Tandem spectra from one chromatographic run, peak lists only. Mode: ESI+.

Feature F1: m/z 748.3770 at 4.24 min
strong (>30%): 129.1012 185.0905 203.1031 213.0877 226.1215 622.0187 730.4047
medium (5-30%): 115.0876 235.1279 241.0778 283.1357 300.1186 462.2184 469.2839 470.2027 487.2432 502.2809 533.2471 536.2839 544.3297 547.2643 564.2894 565.2756 574.5948 626.0526 705.9761 731.3655 739.3940

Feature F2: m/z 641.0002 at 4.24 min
strong (>30%): 110.0689 154.0758 186.1393 213.1364 226.1166 252.1459 255.1667 279.9868 348.1373 382.9053 393.9703 464.1888 466.7178 487.0963 490.5284 502.7964 533.2489 566.6412 582.0241 602.0294 603.0291
medium (5-30%): 327.8581 392.8453 436.2035 518.0006 546.2668 555.9615 616.9580

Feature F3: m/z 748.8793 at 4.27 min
strong (>30%): 129.1035 203.1005 564.2681 622.0249
medium (5-30%): 155.0844 168.0685 227.1763 251.1501 284.1459 320.1668 340.1650 355.6817 398.1729 457.7283 480.1898 489.2599 506.7606 544.2223 545.3248 556.2809 565.2793 601.8362 603.0317 604.0157 640.3354 670.3112 672.4203 683.8690

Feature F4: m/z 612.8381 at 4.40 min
strong (>30%): 120.0802 165.1031 299.1649
medium (5-30%): 110.0700 121.0835 129.1017 136.0734 166.1030 169.8250 185.1062 185.1280 198.0912 242.0828 256.1787 259.1054 265.1139 276.1272 277.1448 283.1314 298.2060 352.2350 357.2120 369.2585 439.2313 444.2041 458.2649 461.2148 530.3118

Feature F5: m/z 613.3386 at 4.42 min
strong (>30%): 120.0798 259.1042
medium (5-30%): 111.0792 115.0855 129.1013 130.0507 136.0737 141.0621 155.0780 165.0995 186.0876 197.1087 215.1380 227.0985 235.1158 239.1480 265.1248 276.1284 299.1730 345.1915 357.0578 422.1977 441.1891 441.8749 461.2056 527.7733 538.2886 539.2841

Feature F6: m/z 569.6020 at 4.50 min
strong (>30%): 110.0707 237.1231
medium (5-30%): 120.0824 121.0817 136.0744 166.0593 179.0905 183.1103 192.1006 207.1265 212.1200 230.1171 235.1196 238.1276 246.1469 257.1343 265.1183 266.1250 282.1208 283.1452 284.1537 285.1333 305.1586 400.1571 446.6949 454.5488 489.7214 563.2444

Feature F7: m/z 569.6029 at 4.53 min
strong (>30%): 110.0710 136.0739 237.1218
medium (5-30%): 119.0476 120.0810 129.0992 137.0793 145.0565 193.0992 195.0914 235.1188 238.1240 245.1247 283.1466 285.1336 295.1186 300.1590 323.1400 382.1914 398.6801 400.1586 418.6907 441.2035 477.2244 497.2173 525.2364 533.7661 541.2477

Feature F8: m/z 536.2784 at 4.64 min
strong (>30%): 120.0809 206.0990 251.1207 446.2603
medium (5-30%): 104.0531 129.1019 130.0634 130.0842 132.0817 147.1126 171.1112 181.0967 185.0897 199.1060 203.1141 207.1111 230.1497 233.1651 248.1590 252.1228 261.1572 279.1146 280.1165 282.1440 330.1786 349.2064 359.1938 447.2596

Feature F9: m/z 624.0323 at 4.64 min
strong (>30%): 622.0287
medium (5-30%): 540.0040
weak (<5%): 393.9696 455.9868 475.9919 477.9893 558.0135 624.0327

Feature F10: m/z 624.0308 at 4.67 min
strong (>30%): 622.0282
medium (5-30%): 477.9896 540.0043
weak (<5%): 393.9704 413.9761 415.9728 455.9857 475.9924 558.0145 624.0311

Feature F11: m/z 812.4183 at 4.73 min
strong (>30%): 110.0692 156.0757 216.0966 233.1256 275.1234 284.1349 318.1644 344.1553 548.2518 605.2739
medium (5-30%): 101.0672 129.0630 155.0786 181.0603 199.0658 199.1061 213.0836 221.1165 243.1387 256.1454 380.1621 381.1688 395.1712 422.6937 552.2723 562.7916 693.8305 716.3084

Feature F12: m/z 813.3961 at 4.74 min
strong (>30%): 216.0989
medium (5-30%): 110.0721 156.0762 164.0331 181.0584 185.0914 188.0991 197.1010 199.0714 208.1097 213.0847 233.1218 240.0969 256.1440 257.1212 275.1286 284.1277 285.1340 293.1331 318.1666 323.1376 327.1292 344.1552 380.1615 397.2141 548.2524 605.2750 693.8334

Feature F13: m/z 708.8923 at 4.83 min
strong (>30%): 120.0802 129.1017 233.1630 261.1575 270.1454 357.1737 498.2551
medium (5-30%): 102.0515 129.1286 157.1144 216.1313 226.1196 226.1530 234.1677 235.1066 254.1491 284.1611 315.2076 332.1927 353.1797 383.2325 397.2079 401.2270 410.1902 575.9935 589.4550 611.3440 666.5959

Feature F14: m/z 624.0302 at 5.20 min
strong (>30%): 622.0289
medium (5-30%): 540.0060
weak (<5%): 331.9528 393.9698 455.9857 475.9948 477.9870 541.0117 558.0152 624.0303

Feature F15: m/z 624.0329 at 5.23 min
strong (>30%): 622.0288
medium (5-30%): 477.9881 540.0063
weak (<5%): 393.9700 455.9861 475.9922 558.0166 624.0352

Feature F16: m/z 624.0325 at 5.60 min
strong (>30%): 622.0287
medium (5-30%): 477.9897 540.0046 558.0159
weak (<5%): 393.9702 413.9747 415.9706 455.9879 475.9915 541.0057 624.0334

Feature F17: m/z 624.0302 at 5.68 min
strong (>30%): 622.0291
medium (5-30%): 540.0057 558.0175
weak (<5%): 393.9694 415.9714 455.9872 475.9940 477.9889 541.0084 624.0337

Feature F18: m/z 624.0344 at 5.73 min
strong (>30%): 622.0286
medium (5-30%): 540.0052
weak (<5%): 393.9714 413.9768 415.9731 455.9859 475.9937 477.9883 558.0142 624.0303

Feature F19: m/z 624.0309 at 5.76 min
strong (>30%): 622.0293
medium (5-30%): 477.9886 540.0050
weak (<5%): 289.9418 393.9702 413.9774 415.9720 455.9875 475.9946 541.0079 558.0133 624.0321

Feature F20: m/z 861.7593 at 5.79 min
strong (>30%): 110.0706 129.1030 136.0756 147.1070 157.0944 159.0949 201.1164 207.1133 215.1318 248.1624 248.8388 260.7641 292.0780 337.1918 349.2004 361.1767 365.1940 372.1916 436.2291 447.2616 510.7495 525.9648 622.0222 652.9935 663.1636 699.4250 776.8558 861.7618

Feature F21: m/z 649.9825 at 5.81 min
strong (>30%): 110.0702 120.0800 136.0758 173.0912 181.0985 201.1234 349.1990 379.1747 622.2966
medium (5-30%): 104.0579 129.0609 129.1014 130.0812 147.1111 155.0816 158.0929 159.0740 171.1160 201.0865 248.1655 249.1278 266.1257 286.1426 337.1949 379.6802 408.2305 437.2352 446.2563

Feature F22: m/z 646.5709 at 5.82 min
strong (>30%): 110.0705 120.0794 129.1020 136.0748 147.1127 201.0860 248.1598 337.1971 446.2581 622.2874
medium (5-30%): 102.0540 185.1231 209.1034 230.1469 266.1236 282.1407 329.1480 337.1592 349.2119 365.1954 421.6921 428.2456 465.2572 493.2509 495.2224 523.2280 593.3215 594.2872

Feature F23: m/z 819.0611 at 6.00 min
strong (>30%): 171.1131 318.1628
medium (5-30%): 91.0574 110.0695 120.0808 129.1035 157.1321 181.1038 183.1074 185.0918 185.1660 187.1401 199.1089 203.1019 209.1031 221.1115 282.1458 300.1537 319.1732 365.2054 430.2430 436.2263 465.2336 493.2477 548.3114 595.3071 601.2948 813.4299

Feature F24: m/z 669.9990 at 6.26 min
strong (>30%): 622.0255
medium (5-30%): 110.0706 113.0685 120.0836 129.0984 133.0876 139.0836 162.0574 173.1323 177.1080 181.0603 193.1086 204.0709 226.1158 233.1578 238.1085 284.1284 292.1075 450.2483 513.3658 539.8762 557.8265 573.2460 589.2927 604.3438 614.3610 623.0314 626.9198

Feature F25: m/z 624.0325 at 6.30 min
strong (>30%): 622.0280
medium (5-30%): 540.0044
weak (<5%): 393.9714 413.9781 415.9704 455.9861 475.9915 477.9887 558.0146 624.0288

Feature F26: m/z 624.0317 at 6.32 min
strong (>30%): 622.0294
medium (5-30%): 540.0054
weak (<5%): 393.9713 413.9767 415.9700 455.9851 475.9945 477.9887 541.0102 558.0167 624.0324

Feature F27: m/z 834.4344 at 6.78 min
strong (>30%): 102.0537 110.0716 120.0795 129.1013 136.0738 187.0759 187.1416 216.0982 259.1002 356.1421 716.9485
medium (5-30%): 157.0985 201.1229 205.0635 215.1364 226.1196 228.1663 229.1186 231.1088 282.1448 310.1050 440.2157 469.2374 552.2547 640.2902 712.3267 773.0008 823.4929

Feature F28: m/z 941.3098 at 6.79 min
strong (>30%): 120.0803 129.1008 187.0711 316.1161 716.4380 716.9442 823.5063 824.0007 889.0421
medium (5-30%): 102.0532 159.0783 181.0615 186.1245 207.1100 215.1392 233.0559 241.0863 243.1367 259.1040 286.1423 287.0952 362.1082 630.4203 686.7397 730.4014 773.0058 840.3814 889.5002

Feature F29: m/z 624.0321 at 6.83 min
strong (>30%): 622.0282
medium (5-30%): 477.9903 540.0057
weak (<5%): 393.9682 413.9759 415.9707 455.9866 475.9922 558.0154 624.0330

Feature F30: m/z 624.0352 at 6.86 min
strong (>30%): 622.0283
medium (5-30%): 540.0057 558.0128
weak (<5%): 393.9710 413.9755 415.9737 455.9870 475.9935 477.9873 541.0058 624.0336

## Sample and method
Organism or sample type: Homo sapiens
MS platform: maXis
Study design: Human gastrointestinal mucosal biopsies and stool were profiled by untargeted LC-MS metabolomics. Aqueous and organic extraction fractions were measured separately.
Preparation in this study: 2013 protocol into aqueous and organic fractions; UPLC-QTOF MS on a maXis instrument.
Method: aqueous extract, maXis
Material: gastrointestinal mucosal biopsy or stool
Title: Human dataset
MassIVE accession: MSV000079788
